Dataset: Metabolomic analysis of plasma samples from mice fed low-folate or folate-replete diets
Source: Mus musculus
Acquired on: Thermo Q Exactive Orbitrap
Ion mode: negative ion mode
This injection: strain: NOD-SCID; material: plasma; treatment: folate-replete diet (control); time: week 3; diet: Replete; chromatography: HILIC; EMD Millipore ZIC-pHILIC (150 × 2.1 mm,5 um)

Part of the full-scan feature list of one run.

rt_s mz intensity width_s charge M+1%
652 412.870 1.4e5 18 - -
652 336.877 6.6e4 13 - -
652 436.803 6.1e4 13 - -
652 307.008 5.8e4 10 - -
652 518.820 5.4e4 18 - -
652 554.826 5.1e4 23 - -
652 178.941 5.0e4 17 - -
652 654.766 4.7e4 15 - -
652 498.846 3.8e4 12 - -
652 514.780 3.8e4 10 - -
652 428.858 3.3e4 14 - -
652 572.792 3.3e4 11 - -
653 158.926 3.5e5 12 - -
653 412.883 3.3e5 15 - -
653 512.823 3.3e5 10 - -
653 474.813 2.1e5 11 1 11
653 454.839 1.8e5 20 - -
653 436.829 1.7e5 14 - -
653 534.805 1.5e5 15 - -
653 163.025 1.3e5 19 - -
653 196.895 1.2e5 21 - -
653 332.891 8.3e4 12 - -
653 196.951 7.0e4 15 - -
653 438.854 6.2e4 15 - -
653 296.895 5.5e4 13 - -
653 510.860 5.1e4 7 - -
653 632.785 4.3e4 13 - -
653 432.857 4.2e4 10 - -
653 534.780 4.1e4 8 - -
653 576.762 4.0e4 15 - -
653 297.869 3.9e4 10 - -
653 472.823 3.8e4 23 - -
653 325.185 3.4e4 38 - -
655 434.865 1.8e5 23 - -
655 532.844 1.1e5 13 - -
655 256.910 9.9e4 24 - -
655 280.910 7.5e4 36 - -
655 98.974 7.1e4 18 - -
655 378.888 7.0e4 18 - -
655 232.903 6.7e4 34 - -
655 137.941 6.0e4 15 - -
655 265.148 6.0e4 64 - -
655 136.962 5.9e4 64 - -
655 406.035 5.3e4 18 - -
655 630.820 4.8e4 7 - -
655 574.799 4.8e4 14 - -
655 554.781 4.4e4 10 - -
655 167.002 4.0e4 15 - -
655 674.741 3.7e4 8 - -
655 610.803 3.4e4 7 - -
655 245.972 3.3e4 11 - -
656 80.965 3.3e5 67 - -
656 356.862 2.5e5 31 - -
656 203.835 1.6e5 176 - -
656 360.877 7.1e4 17 - -
656 221.061 6.8e4 14 - -
656 458.854 6.5e4 14 - -
656 136.992 5.4e4 69 - -
656 277.034 3.7e4 30 - -
656 291.013 3.5e4 12 - -
656 390.901 3.4e4 11 - -
657 179.056 2.7e5 12 - -
657 330.880 7.3e4 20 - -
657 467.092 6.2e4 12 - -
657 178.885 4.6e4 14 - -
657 556.788 4.5e4 20 - -
658 238.977 1.1e5 12 - -
658 540.802 4.9e4 23 - -
658 504.012 4.0e4 18 - -
658 132.973 3.3e4 6 - -
659 168.991 1.4e5 11 - -
659 308.969 4.8e4 12 - -
659 210.008 3.7e4 12 - -
659 314.895 3.6e4 30 - -
661 254.937 2.1e5 14 - -
661 272.948 1.9e5 13 - -
661 71.014 1.8e5 13 - -
661 105.936 1.5e5 221 - -
661 118.952 1.4e5 71 - -
661 496.795 7.2e4 19 - -
661 230.992 6.4e4 12 - -
661 274.026 6.1e4 8 - -
661 416.829 5.1e4 36 - -
661 72.993 4.6e4 13 - -
661 316.938 3.4e4 24 - -
662 275.022 2.8e5 7 1 11
662 386.970 6.4e4 7 - -
662 308.993 5.0e4 8 - -
662 177.004 5.0e4 17 - -
662 332.915 3.7e4 13 - -
662 358.870 3.3e4 44 - -
662 330.871 3.3e4 32 - -
663 316.955 2.6e5 13 - -
663 107.934 9.2e4 221 - -
663 476.822 9.1e4 24 - -
663 401.070 6.4e4 9 - -
663 315.958 6.4e4 15 1 30
663 318.877 5.0e4 31 - -
663 596.780 3.3e4 26 - -
664 394.932 8.6e4 14 - -
